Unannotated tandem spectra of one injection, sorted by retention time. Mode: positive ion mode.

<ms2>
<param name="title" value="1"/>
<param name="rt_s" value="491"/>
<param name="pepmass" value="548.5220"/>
<peak_list>
<Peak mz="107.0499" intensity="10"/>
<Peak mz="149.0588" intensity="24"/>
<Peak mz="163.1117" intensity="4"/>
<Peak mz="167.0699" intensity="14"/>
<Peak mz="205.1236" intensity="2"/>
<Peak mz="219.1750" intensity="2"/>
<Peak mz="419.3511" intensity="72"/>
<Peak mz="475.4132" intensity="100"/>
<Peak mz="531.4776" intensity="12"/>
</peak_list>
</ms2>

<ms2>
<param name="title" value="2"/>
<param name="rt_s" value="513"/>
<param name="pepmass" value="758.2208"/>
<peak_list>
<Peak mz="147.0648" intensity="1"/>
<Peak mz="207.0319" intensity="1"/>
<Peak mz="221.0834" intensity="2"/>
<Peak mz="266.9979" intensity="1"/>
<Peak mz="281.0504" intensity="12"/>
<Peak mz="295.1030" intensity="1"/>
<Peak mz="326.9657" intensity="1"/>
<Peak mz="341.0176" intensity="5"/>
<Peak mz="355.0691" intensity="4"/>
<Peak mz="415.0367" intensity="4"/>
<Peak mz="429.0882" intensity="7"/>
<Peak mz="503.1033" intensity="12"/>
<Peak mz="741.1892" intensity="1"/>
<Peak mz="755.8058" intensity="1"/>
<Peak mz="758.2205" intensity="100"/>
</peak_list>
</ms2>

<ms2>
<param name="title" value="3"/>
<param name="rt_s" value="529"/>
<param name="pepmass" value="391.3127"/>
<peak_list>
<Peak mz="71.0867" intensity="3"/>
<Peak mz="113.1325" intensity="3"/>
<Peak mz="149.0229" intensity="100"/>
<Peak mz="167.0333" intensity="14"/>
<Peak mz="261.1481" intensity="3"/>
<Peak mz="279.1581" intensity="9"/>
</peak_list>
</ms2>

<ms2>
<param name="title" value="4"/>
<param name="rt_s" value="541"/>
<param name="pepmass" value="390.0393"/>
<peak_list>
<Peak mz="149.0226" intensity="100"/>
<Peak mz="198.9371" intensity="27"/>
<Peak mz="264.0200" intensity="31"/>
<Peak mz="294.8946" intensity="33"/>
<Peak mz="294.9290" intensity="25"/>
<Peak mz="311.8797" intensity="17"/>
<Peak mz="327.9453" intensity="26"/>
<Peak mz="329.8993" intensity="88"/>
<Peak mz="329.9214" intensity="26"/>
<Peak mz="346.0229" intensity="54"/>
<Peak mz="348.9738" intensity="68"/>
<Peak mz="349.0567" intensity="86"/>
<Peak mz="355.0545" intensity="18"/>
<Peak mz="355.0692" intensity="86"/>
<Peak mz="355.1575" intensity="18"/>
<Peak mz="355.2426" intensity="36"/>
<Peak mz="355.2799" intensity="64"/>
<Peak mz="371.9164" intensity="65"/>
</peak_list>
</ms2>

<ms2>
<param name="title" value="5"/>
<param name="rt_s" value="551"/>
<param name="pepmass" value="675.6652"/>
<peak_list>
<Peak mz="360.3523" intensity="18"/>
<Peak mz="640.6287" intensity="100"/>
<Peak mz="658.6395" intensity="3"/>
<Peak mz="675.6665" intensity="13"/>
</peak_list>
</ms2>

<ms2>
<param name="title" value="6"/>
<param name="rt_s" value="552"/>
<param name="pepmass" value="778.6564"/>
<peak_list>
<Peak mz="193.0164" intensity="3"/>
<Peak mz="221.0486" intensity="13"/>
<Peak mz="237.0443" intensity="4"/>
<Peak mz="461.2861" intensity="2"/>
<Peak mz="473.3302" intensity="26"/>
<Peak mz="489.3342" intensity="2"/>
<Peak mz="491.3329" intensity="3"/>
<Peak mz="579.5230" intensity="4"/>
<Peak mz="696.5858" intensity="4"/>
<Peak mz="713.5523" intensity="3"/>
<Peak mz="718.4514" intensity="2"/>
<Peak mz="725.6115" intensity="12"/>
<Peak mz="743.6205" intensity="100"/>
<Peak mz="743.6758" intensity="7"/>
<Peak mz="760.6505" intensity="4"/>
<Peak mz="761.6265" intensity="21"/>
<Peak mz="761.6540" intensity="8"/>
<Peak mz="778.6550" intensity="90"/>
</peak_list>
</ms2>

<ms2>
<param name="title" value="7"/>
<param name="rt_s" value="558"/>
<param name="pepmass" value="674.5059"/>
<peak_list>
<Peak mz="359.3467" intensity="16"/>
<Peak mz="639.6227" intensity="100"/>
</peak_list>
</ms2>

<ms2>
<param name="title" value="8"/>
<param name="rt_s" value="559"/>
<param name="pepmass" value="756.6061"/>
<peak_list>
<Peak mz="337.2399" intensity="14"/>
<Peak mz="397.2915" intensity="3"/>
<Peak mz="416.3044" intensity="2"/>
<Peak mz="636.5078" intensity="1"/>
<Peak mz="636.5380" intensity="1"/>
<Peak mz="696.5826" intensity="31"/>
<Peak mz="754.1558" intensity="1"/>
<Peak mz="756.6056" intensity="100"/>
</peak_list>
</ms2>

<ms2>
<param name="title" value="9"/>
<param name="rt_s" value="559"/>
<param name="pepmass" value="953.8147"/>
<peak_list>
<Peak mz="149.0238" intensity="3"/>
<Peak mz="205.0850" intensity="10"/>
<Peak mz="279.1609" intensity="33"/>
<Peak mz="296.1843" intensity="3"/>
<Peak mz="360.3532" intensity="8"/>
<Peak mz="622.2939" intensity="4"/>
<Peak mz="639.6160" intensity="4"/>
<Peak mz="640.6291" intensity="100"/>
<Peak mz="658.6303" intensity="8"/>
<Peak mz="675.6602" intensity="53"/>
<Peak mz="846.5718" intensity="3"/>
<Peak mz="893.5009" intensity="3"/>
<Peak mz="893.5389" intensity="3"/>
</peak_list>
</ms2>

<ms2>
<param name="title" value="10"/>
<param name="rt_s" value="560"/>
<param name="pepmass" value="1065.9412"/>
<peak_list>
<Peak mz="113.1325" intensity="3"/>
<Peak mz="149.0224" intensity="17"/>
<Peak mz="279.1542" intensity="7"/>
<Peak mz="391.2837" intensity="88"/>
<Peak mz="408.2974" intensity="6"/>
<Peak mz="640.6281" intensity="100"/>
<Peak mz="640.6702" intensity="4"/>
<Peak mz="675.6664" intensity="69"/>
<Peak mz="680.6133" intensity="5"/>
<Peak mz="682.6345" intensity="4"/>
<Peak mz="1065.9432" intensity="54"/>
</peak_list>
</ms2>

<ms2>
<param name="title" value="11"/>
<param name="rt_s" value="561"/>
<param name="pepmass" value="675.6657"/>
<peak_list>
<Peak mz="360.3526" intensity="16"/>
<Peak mz="640.6288" intensity="100"/>
<Peak mz="658.6396" intensity="3"/>
<Peak mz="675.6674" intensity="12"/>
</peak_list>
</ms2>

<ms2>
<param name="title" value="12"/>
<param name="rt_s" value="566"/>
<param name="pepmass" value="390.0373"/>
<peak_list>
<Peak mz="149.0236" intensity="47"/>
<Peak mz="222.9056" intensity="27"/>
<Peak mz="227.1884" intensity="30"/>
<Peak mz="276.8950" intensity="78"/>
<Peak mz="294.9153" intensity="69"/>
<Peak mz="304.8364" intensity="23"/>
<Peak mz="304.8980" intensity="23"/>
<Peak mz="329.8608" intensity="24"/>
<Peak mz="329.8864" intensity="27"/>
<Peak mz="329.9128" intensity="43"/>
<Peak mz="330.0064" intensity="18"/>
<Peak mz="349.0576" intensity="100"/>
<Peak mz="355.0751" intensity="69"/>
<Peak mz="355.2484" intensity="38"/>
<Peak mz="355.2763" intensity="19"/>
<Peak mz="371.8665" intensity="19"/>
<Peak mz="371.8978" intensity="26"/>
<Peak mz="373.3126" intensity="26"/>
</peak_list>
</ms2>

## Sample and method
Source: Mus musculus
Material: lipid standards
Strain: C57BL/6
Run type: standard
Data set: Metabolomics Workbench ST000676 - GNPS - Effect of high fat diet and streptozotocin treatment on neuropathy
